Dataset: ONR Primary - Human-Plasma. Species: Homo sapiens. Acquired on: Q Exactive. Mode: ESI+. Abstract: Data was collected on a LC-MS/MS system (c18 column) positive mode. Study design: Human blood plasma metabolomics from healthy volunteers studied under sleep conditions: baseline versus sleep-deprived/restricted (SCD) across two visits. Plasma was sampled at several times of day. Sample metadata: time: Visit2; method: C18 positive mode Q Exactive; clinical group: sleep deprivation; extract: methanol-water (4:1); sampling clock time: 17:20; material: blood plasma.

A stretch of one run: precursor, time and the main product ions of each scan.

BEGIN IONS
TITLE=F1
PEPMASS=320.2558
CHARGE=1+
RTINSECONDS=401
80.948 75
133.953 72
197.878 78
220.086 77
320.256 999
END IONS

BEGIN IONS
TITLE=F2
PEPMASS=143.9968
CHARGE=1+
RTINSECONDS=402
56.965 94
60.958 44
62.929 126
79.018 625
84.960 373
88.023 363
102.970 79
103.955 130
120.965 118
121.966 999
122.019 178
END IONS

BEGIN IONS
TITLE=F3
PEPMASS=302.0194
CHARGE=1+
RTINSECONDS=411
70.066 306
72.937 57
90.948 72
99.948 45
112.099 999
132.946 63
174.008 65
256.884 54
302.020 154
END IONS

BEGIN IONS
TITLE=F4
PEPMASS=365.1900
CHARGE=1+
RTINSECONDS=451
72.937 75
279.104 163
281.120 257
283.133 121
297.116 60
299.130 172
301.145 999
302.150 81
319.157 749
320.159 78
323.195 62
337.166 71
END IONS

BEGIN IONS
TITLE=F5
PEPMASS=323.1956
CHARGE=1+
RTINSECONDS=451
65.002 39
107.058 44
124.070 54
198.954 70
212.968 63
239.010 53
264.988 417
281.992 65
301.146 81
319.157 191
323.195 999
END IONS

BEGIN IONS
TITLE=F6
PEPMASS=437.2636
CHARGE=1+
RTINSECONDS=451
54.930 36
57.070 36
76.899 38
77.969 484
146.194 40
190.785 38
268.141 57
269.147 296
292.797 39
393.272 290
437.264 999
END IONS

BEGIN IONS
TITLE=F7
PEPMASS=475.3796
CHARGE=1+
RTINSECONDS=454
50.036 330
67.054 526
69.070 712
81.070 999
83.086 528
95.086 562
105.070 430
107.085 597
121.101 696
141.128 472
259.798 411
323.218 443
439.355 899
457.369 583
END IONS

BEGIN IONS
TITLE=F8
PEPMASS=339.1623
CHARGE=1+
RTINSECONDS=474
142.980 113
144.996 177
159.011 117
167.016 132
172.990 116
176.985 527
187.006 320
189.005 168
191.001 999
205.017 168
227.038 369
241.053 137
337.147 110
339.163 445
END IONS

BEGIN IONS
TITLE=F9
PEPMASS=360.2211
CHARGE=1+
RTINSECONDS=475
319.194 937
320.198 50
337.205 999
338.209 56
341.211 192
END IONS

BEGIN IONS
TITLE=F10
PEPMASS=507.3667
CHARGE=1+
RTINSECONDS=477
56.959 62
64.044 52
79.085 64
82.101 83
134.068 69
316.844 80
346.790 70
360.134 74
507.366 999
END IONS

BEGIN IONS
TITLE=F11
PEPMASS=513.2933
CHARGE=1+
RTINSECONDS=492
71.004 49
77.969 238
91.913 80
149.991 68
211.070 290
267.133 138
268.140 89
269.150 106
383.836 68
439.771 77
461.513 73
513.290 999
END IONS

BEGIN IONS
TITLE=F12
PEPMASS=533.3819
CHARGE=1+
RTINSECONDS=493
253.141 543
255.157 999
256.160 48
301.212 44
491.310 40
533.380 139
END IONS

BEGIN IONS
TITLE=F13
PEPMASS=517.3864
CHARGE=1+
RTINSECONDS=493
57.070 28
74.000 26
81.070 37
163.837 27
254.228 35
269.155 27
328.868 28
459.400 32
517.386 999
END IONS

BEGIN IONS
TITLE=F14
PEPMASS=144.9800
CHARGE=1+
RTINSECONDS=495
62.929 216
103.955 101
121.966 999
END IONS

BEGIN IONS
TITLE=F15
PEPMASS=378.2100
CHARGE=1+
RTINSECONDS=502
333.150 118
335.166 557
337.182 953
338.185 84
353.179 104
355.193 999
356.196 76
378.207 62
END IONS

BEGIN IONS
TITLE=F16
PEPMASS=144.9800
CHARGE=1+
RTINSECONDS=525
62.929 193
103.956 117
120.965 42
121.966 999
144.982 42
END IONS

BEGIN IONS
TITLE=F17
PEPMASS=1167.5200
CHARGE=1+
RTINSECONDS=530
260.786 69
297.123 999
299.139 377
561.536 74
583.253 377
619.603 78
648.689 79
1002.974 73
END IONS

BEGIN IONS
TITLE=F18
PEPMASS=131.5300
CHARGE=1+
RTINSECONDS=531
87.004 668
88.004 999
89.002 259
90.903 135
91.054 248
96.009 125
97.010 696
98.007 172
113.964 315
115.964 296
116.972 70
117.959 80
END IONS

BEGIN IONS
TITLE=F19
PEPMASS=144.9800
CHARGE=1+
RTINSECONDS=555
62.929 204
103.956 100
120.965 48
121.966 999
144.982 43
END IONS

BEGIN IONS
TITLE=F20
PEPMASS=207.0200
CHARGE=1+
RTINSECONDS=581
115.964 999
116.972 51
133.975 364
156.991 41
165.991 59
184.001 107
END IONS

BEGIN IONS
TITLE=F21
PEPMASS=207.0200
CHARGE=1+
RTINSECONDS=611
115.964 999
116.972 45
133.975 366
156.991 59
165.991 64
184.002 141
END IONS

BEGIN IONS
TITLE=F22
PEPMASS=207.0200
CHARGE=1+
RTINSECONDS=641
115.964 999
116.972 50
133.975 397
156.991 45
165.991 69
184.001 117
END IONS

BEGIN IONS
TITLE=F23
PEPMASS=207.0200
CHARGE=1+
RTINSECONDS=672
115.964 999
116.972 63
133.975 382
165.991 63
184.002 100
END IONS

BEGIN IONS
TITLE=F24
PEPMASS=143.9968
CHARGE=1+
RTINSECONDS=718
56.965 153
60.958 98
62.929 179
70.013 129
79.018 987
84.960 999
88.023 701
102.970 253
103.956 70
120.024 109
120.965 270
120.980 119
121.966 842
122.019 364
END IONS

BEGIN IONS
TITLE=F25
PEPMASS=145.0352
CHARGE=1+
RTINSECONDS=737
84.960 193
97.007 82
102.970 55
121.966 212
122.019 999
END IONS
